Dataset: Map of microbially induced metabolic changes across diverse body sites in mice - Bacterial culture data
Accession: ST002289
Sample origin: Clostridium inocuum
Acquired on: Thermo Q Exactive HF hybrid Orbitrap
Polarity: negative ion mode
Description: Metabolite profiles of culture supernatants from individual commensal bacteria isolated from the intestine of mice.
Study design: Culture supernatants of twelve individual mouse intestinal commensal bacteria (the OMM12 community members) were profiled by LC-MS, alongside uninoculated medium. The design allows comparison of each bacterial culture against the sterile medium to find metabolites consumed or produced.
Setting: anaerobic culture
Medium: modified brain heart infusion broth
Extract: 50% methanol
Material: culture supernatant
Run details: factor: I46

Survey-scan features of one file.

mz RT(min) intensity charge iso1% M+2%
566.748 8.40 3.7e4 2 61 -
346.054 8.40 3.3e4 1 10 -
335.132 8.40 2.8e4 - - -
145.097 8.40 2.7e4 - - -
188.103 8.40 2.3e4 - - -
288.119 8.40 1.8e4 - - -
660.308 8.41 3.3e4 1 26 -
273.069 8.41 2.2e4 - - -
318.129 8.41 1.9e4 - - -
391.233 8.41 1.9e4 - - -
429.197 8.41 1.2e4 - - -
461.187 8.43 5.2e4 1 21 -
171.006 8.43 3.0e4 - - -
389.221 8.43 1.8e4 - - -
100.952 8.43 1.6e4 - - -
366.213 8.44 1.0e5 1 16 -
332.145 8.44 8.5e4 - - -
746.352 8.44 7.8e4 1 37 -
403.181 8.44 6.2e4 1 17 -
301.129 8.44 4.0e4 - - -
276.119 8.44 3.7e4 - - -
358.171 8.44 1.6e4 - - -
326.182 8.44 1.4e4 - - -
676.303 8.44 1.3e4 - - -
550.213 8.44 1.3e4 - - -
421.244 8.44 1.3e4 - - -
296.085 8.44 1.2e4 - - -
274.103 8.44 1.1e4 - - -
210.087 8.45 9.1e4 - - -
203.066 8.45 8.3e4 1 6 -
419.176 8.45 1.3e4 - - -
246.108 8.46 1.0e5 1 10 -
549.165 8.46 8.4e4 1 23 -
260.087 8.46 5.8e4 - - -
464.122 8.46 4.7e4 - - -
432.184 8.46 4.3e4 - - -
365.195 8.46 3.1e4 - - -
435.234 8.46 2.8e4 - - -
722.297 8.46 2.6e4 - - -
306.129 8.46 1.3e4 - - -
487.213 8.48 7.5e4 - - -
367.070 8.48 4.0e4 - - -
346.124 8.48 3.9e4 - - -
433.192 8.48 3.1e4 - - -
373.171 8.48 2.4e4 - - -
526.249 8.48 1.9e4 - - -
385.171 8.48 1.9e4 - - -
268.142 8.48 1.8e4 - - -
465.244 8.48 1.8e4 - - -
454.301 8.48 1.4e4 1 34 -
304.113 8.48 1.4e4 - - -
414.270 8.48 1.2e4 - - -
338.182 8.49 1.0e5 1 17 -
547.224 8.49 5.8e4 2 41 -
414.197 8.49 4.7e4 - - -
320.171 8.49 3.8e4 - - -
460.203 8.49 3.0e4 - - -
544.223 8.49 3.0e4 - - -
119.924 8.49 1.8e4 - - -
355.233 8.49 1.4e4 - - -
100.914 8.49 1.3e4 - - -
324.166 8.50 6.2e4 1 16 23
368.192 8.50 4.9e4 - - -
431.179 8.50 3.8e4 - - -
352.197 8.50 3.6e4 - - -
262.103 8.50 3.1e4 - - -
357.224 8.50 2.2e4 - - -
587.266 8.50 2.1e4 - - -
543.239 8.50 1.6e4 - - -
273.119 8.50 1.5e4 - - -
115.897 8.50 1.1e4 - - -
311.036 8.51 9.2e4 1 9 8
358.106 8.51 6.0e4 - - -
200.017 8.51 3.5e4 - - -
115.003 8.51 3.1e4 - - -
343.208 8.51 2.5e4 - - -
188.949 8.51 2.3e4 - - -
341.145 8.51 2.0e4 - - -
114.019 8.51 1.5e4 - - -
218.077 8.53 7.0e4 - - -
329.218 8.53 6.0e4 1 12 -
343.233 8.53 4.7e4 - - -
396.187 8.53 4.7e4 - - -
433.155 8.53 3.0e4 - - -
285.101 8.53 2.8e4 - - -
294.157 8.53 2.4e4 - - -
188.067 8.53 2.1e4 - - -
292.114 8.53 2.0e4 - - -
429.197 8.53 1.8e4 - - -
135.894 8.53 1.6e4 - - -
329.145 8.53 1.5e4 - - -
286.972 8.53 1.2e4 - - -
257.124 8.54 7.2e4 - - -
524.245 8.54 5.4e4 - - -
136.891 8.54 4.5e4 - - -
559.234 8.54 4.5e4 1 25 -
346.054 8.54 3.2e4 - - -
238.993 8.54 3.0e4 - - -
171.910 8.54 2.9e4 - - -
387.234 8.54 1.5e4 - - -
78.959 8.55 4.6e4 - - -
290.098 8.55 3.2e4 - - -
165.018 8.55 2.9e4 - - -
112.040 8.55 2.9e4 - - -
549.277 8.55 2.4e4 1 27 -
190.017 8.55 2.1e4 - - -
147.029 8.55 1.9e4 - - -
543.687 8.55 1.9e4 2 73 -
298.151 8.55 1.3e4 - - -
575.229 8.57 9.6e4 - - -
222.048 8.57 6.6e4 - - -
371.155 8.57 6.5e4 - - -
310.150 8.57 3.9e4 - - -
155.058 8.57 3.8e4 - - -
191.986 8.57 3.1e4 - - -
415.229 8.57 3.0e4 - - -
309.004 8.57 2.8e4 - - -
309.130 8.57 2.7e4 - - -
388.146 8.57 2.3e4 - - -
209.997 8.57 2.2e4 - - -
215.066 8.57 2.2e4 - - -
236.022 8.57 2.1e4 - - -
353.054 8.57 1.4e4 - - -
331.124 8.57 1.1e4 - - -
276.137 8.58 9.9e4 - - -
673.266 8.58 9.8e4 1 29 -
359.228 8.58 7.1e4 1 19 -
253.986 8.58 6.7e4 - - -
423.161 8.58 4.4e4 - - -
93.045 8.58 3.4e4 - - -
333.140 8.58 2.8e4 - - -
420.233 8.58 2.3e4 - - -
110.072 8.58 1.7e4 - - -
698.308 8.58 1.2e4 1 42 -
203.928 8.59 4.7e4 - - -
257.064 8.59 4.6e4 - - -
114.949 8.59 4.6e4 - - -
373.219 8.59 2.4e4 - - -
400.229 8.59 1.9e4 - - -
200.933 8.59 1.9e4 - - -
261.071 8.59 1.8e4 - - -
159.938 8.59 1.8e4 - - -
451.229 8.59 1.6e4 - - -
329.193 8.59 1.4e4 - - -
115.020 8.59 1.4e4 - - -
289.114 8.59 1.2e4 - - -
336.166 8.59 1.2e4 - - -
580.200 8.59 1.2e4 - - -
381.187 8.59 1.1e4 - - -
84.938 8.59 1.1e4 - - -
414.245 8.59 1.1e4 - - -
344.090 8.60 5.8e4 - - -
399.234 8.60 1.9e4 - - -
502.250 8.60 1.9e4 - - -
341.218 8.60 1.7e4 - - -
248.904 8.60 1.3e4 - - -
430.228 8.60 1.1e4 - - -
488.197 8.61 1.0e5 - - -
372.223 8.61 5.9e4 1 17 -
333.058 8.61 5.5e4 - - -
308.160 8.61 3.8e4 - - -
335.156 8.61 2.6e4 - - -
312.153 8.61 2.3e4 - - -
416.249 8.61 2.2e4 - - -
267.010 8.61 1.8e4 - - -
377.184 8.61 1.6e4 - - -
297.020 8.61 1.5e4 - - -
358.208 8.61 1.3e4 - - -
425.213 8.61 1.2e4 - - -
307.149 8.62 9.3e4 1 11 -
386.239 8.62 9.0e4 1 15 -
373.207 8.62 6.9e4 1 15 -
462.182 8.62 5.9e4 - - -
406.217 8.62 5.6e4 - - -
359.192 8.62 5.3e4 - - -
201.033 8.62 5.2e4 - - -
306.093 8.62 4.9e4 1 10 -
404.140 8.62 3.4e4 - - -
270.156 8.62 2.6e4 - - -
340.161 8.62 2.6e4 - - -
444.171 8.62 2.5e4 - - -
402.234 8.62 2.4e4 1 20 -
168.066 8.62 2.3e4 - - -
147.066 8.62 2.2e4 - - -
217.118 8.62 2.2e4 - - -
84.009 8.62 2.1e4 - - -
412.255 8.62 1.7e4 - - -
401.213 8.62 1.5e4 - - -
133.050 8.62 1.5e4 - - -
274.176 8.62 1.2e4 - - -
157.011 8.62 1.2e4 - - -
429.244 8.62 1.2e4 - - -
322.043 8.64 6.6e4 - - -
317.145 8.64 4.2e4 - - -
389.130 8.64 3.0e4 - - -
224.067 8.64 2.8e4 - - -
349.161 8.64 1.6e4 - - -
502.232 8.64 1.1e4 - - -
325.023 8.64 1.1e4 - - -
100.926 8.65 4.4e4 - - -
259.021 8.65 3.4e4 - - -
326.145 8.65 2.0e4 - - -
444.244 8.65 1.2e4 - - -
230.125 8.66 7.3e4 - - -
211.083 8.66 5.3e4 - - -
313.187 8.66 5.0e4 1 16 -
274.151 8.66 4.9e4 - - -
283.103 8.66 3.3e4 - - -
172.946 8.66 3.2e4 - - -
300.047 8.66 2.0e4 - - -
446.260 8.66 1.9e4 - - -
318.129 8.66 1.9e4 - - -
175.957 8.66 1.6e4 - - -
169.952 8.66 1.4e4 - - -
161.092 8.66 1.1e4 - - -
260.135 8.67 9.1e4 - - -
362.049 8.67 5.8e4 1 11 -
268.104 8.67 4.9e4 - - -
316.059 8.67 3.1e4 - - -
260.087 8.67 2.0e4 - - -
549.214 8.67 1.4e4 - - -
312.130 8.67 1.3e4 - - -
455.260 8.67 1.3e4 - - -
287.171 8.67 1.3e4 - - -
597.190 8.67 1.1e4 - - -
239.015 8.69 9.7e4 - - -
469.276 8.69 5.9e4 1 23 -
145.931 8.69 5.8e4 - - -
259.140 8.69 4.4e4 - - -
260.124 8.69 2.9e4 - - -
460.221 8.69 2.4e4 - - -
303.166 8.69 2.2e4 - - -
487.208 8.69 1.8e4 - - -
174.933 8.69 1.3e4 - - -
538.703 8.69 1.2e4 - - -
443.629 8.69 1.2e4 - - -
129.936 8.70 6.8e4 - - -
102.932 8.70 6.7e4 - - -
142.928 8.70 6.7e4 - - -
114.988 8.70 4.5e4 - - -
226.965 8.70 3.6e4 - - -
128.928 8.70 2.6e4 - - -
174.925 8.70 2.4e4 - - -
97.931 8.70 2.3e4 - - -
157.967 8.70 1.8e4 - - -
163.897 8.70 1.7e4 - - -
102.988 8.70 1.6e4 - - -
160.935 8.70 1.6e4 - - -
189.920 8.70 1.2e4 - - -
83.930 8.70 1.1e4 - - -
177.902 8.70 1.1e4 - - -
302.145 8.71 3.0e4 - - -
217.118 8.71 2.4e4 - - -
361.171 8.71 2.3e4 - - -
202.957 8.71 1.4e4 - - -
347.192 8.71 1.1e4 - - -
301.161 8.72 9.7e4 - - -
274.139 8.72 8.2e4 - - -
331.161 8.72 6.0e4 - - -
273.155 8.72 4.8e4 - - -
345.176 8.72 2.7e4 - - -
621.198 8.74 2.3e4 - - -
210.949 8.74 1.8e4 - - -
492.292 8.74 1.4e4 - - -
226.829 8.75 4.9e4 - - -
243.930 8.75 3.8e4 - - -
504.145 8.75 1.4e4 1 25 -
119.975 8.75 1.4e4 - - -
414.281 8.75 1.3e4 - - -
198.894 8.75 1.2e4 - - -
229.936 8.76 7.8e4 - - -
292.922 8.76 6.8e4 - - -
216.927 8.76 6.7e4 - - -
198.892 8.76 5.4e4 - - -
347.155 8.76 4.7e4 - - -
287.993 8.76 4.3e4 - - -
188.941 8.76 3.8e4 - - -
296.818 8.76 3.6e4 - - -
203.103 8.76 3.1e4 - - -
395.239 8.76 2.4e4 - - -
241.891 8.76 2.4e4 - - -
180.930 8.76 2.1e4 - - -
237.896 8.76 2.0e4 - - -
80.963 8.76 2.0e4 - - -
382.074 8.76 1.8e4 - - -
185.946 8.76 1.8e4 - - -
224.881 8.76 1.8e4 - - -
386.275 8.76 1.8e4 - - -
129.019 8.76 1.7e4 - - -
186.964 8.76 1.6e4 - - -
314.904 8.76 1.4e4 - - -
227.936 8.76 1.4e4 - - -
186.933 8.76 1.3e4 - - -
132.946 8.76 1.2e4 - - -
179.883 8.76 1.2e4 - - -
390.868 8.76 1.1e4 - - -
147.029 8.77 9.5e4 1 5 -
88.988 8.77 7.5e4 - - -
137.035 8.77 6.8e4 1 5 -
216.853 8.77 3.7e4 - - -
133.014 8.77 3.0e4 - - -
402.197 8.77 2.1e4 - - -
251.876 8.77 1.6e4 - - -
270.930 8.77 1.2e4 - - -
157.930 8.77 1.2e4 - - -
333.998 8.77 1.1e4 - - -
61.988 8.78 1.0e5 - - -
165.018 8.78 8.6e4 1 7 -
251.912 8.78 8.3e4 - - -
112.040 8.78 8.2e4 1 5 -
208.916 8.78 7.6e4 - - -
190.017 8.78 7.5e4 - - -
296.064 8.78 5.6e4 1 12 32
278.897 8.78 4.8e4 - - -
161.045 8.78 3.8e4 - - -
149.045 8.78 2.3e4 - - -
78.972 8.78 2.3e4 - - -
549.177 8.78 2.1e4 - - -
215.066 8.78 2.0e4 - - -
224.802 8.78 1.9e4 - - -
550.189 8.78 1.8e4 - - -
207.050 8.78 1.5e4 - - -
248.908 8.78 1.3e4 - - -
403.134 8.78 1.3e4 - - -
306.967 8.78 1.3e4 - - -
180.921 8.78 1.2e4 - - -
278.980 8.78 1.2e4 - - -
275.123 8.80 7.9e4 - - -
178.948 8.80 7.6e4 - - -
304.912 8.80 4.1e4 - - -
242.942 8.80 3.8e4 - - -
647.270 8.80 2.0e4 - - -
515.317 8.80 2.0e4 - - -
195.905 8.80 1.2e4 - - -
531.192 8.80 1.0e4 - - -
117.928 8.82 9.0e4 - - -
282.156 8.82 7.7e4 1 10 -
118.926 8.82 2.0e4 - - -
175.958 8.83 7.4e4 - - -
96.987 8.83 2.1e4 - - -
174.998 8.83 1.3e4 - - -
174.912 8.83 1.1e4 - - -
171.910 8.85 7.6e4 - - -
117.919 8.85 3.9e4 - - -
516.230 8.85 3.1e4 1 24 -
273.192 8.85 2.9e4 - - -
301.198 8.85 1.9e4 - - -
398.250 8.85 1.2e4 - - -
114.934 8.86 4.2e4 - - -
203.928 8.86 1.5e4 - - -
229.951 8.86 1.3e4 - - -
273.977 8.90 2.0e4 - - -
61.988 8.90 2.0e4 - - -
100.914 8.90 1.9e4 - - -
115.897 8.90 1.6e4 - - -
331.106 8.91 2.4e4 1 13 -
202.957 8.92 1.3e4 - - -
146.927 8.92 1.3e4 - - -
569.681 8.93 1.4e4 2 56 -
243.967 8.95 1.1e5 1 6 -
145.931 8.95 4.4e4 - - -
188.949 8.95 2.7e4 - - -
245.946 8.95 1.7e4 - - -
173.962 8.95 1.3e4 - - -
244.967 8.95 1.1e4 - - -
100.914 8.96 2.2e4 - - -
157.967 8.96 2.0e4 - - -
172.946 8.96 1.9e4 - - -
119.924 8.96 1.4e4 - - -
100.926 8.97 6.2e4 - - -
578.686 8.97 3.4e4 2 47 -
261.977 8.97 1.0e4 - - -
100.952 9.01 2.3e4 - - -
101.941 9.01 2.3e4 - - -
117.924 9.01 2.0e4 - - -
97.931 9.05 3.1e4 - - -
100.914 9.05 2.1e4 - - -
117.924 9.05 2.1e4 - - -
115.897 9.05 2.1e4 - - -
100.926 9.06 6.5e4 - - -
331.106 9.06 2.6e4 - - -
145.926 9.06 2.0e4 - - -
132.867 9.07 7.2e4 - - -
134.864 9.07 4.1e4 - - -
136.862 9.07 1.6e4 - - -
144.890 9.10 1.2e4 - - -
102.931 9.11 9.2e4 - - -
97.931 9.11 3.0e4 - - -
158.900 9.11 1.3e4 - - -
183.933 9.12 6.3e4 - - -
129.936 9.12 2.6e4 - - -
115.943 9.12 1.9e4 - - -
98.971 9.12 1.1e4 - - -
146.923 9.15 4.3e4 - - -
142.928 9.17 9.8e4 - - -
189.920 9.17 2.8e4 - - -
101.924 9.17 1.6e4 - - -
158.900 9.17 1.6e4 - - -
100.926 9.19 6.8e4 - - -
146.921 9.19 5.8e4 - - -
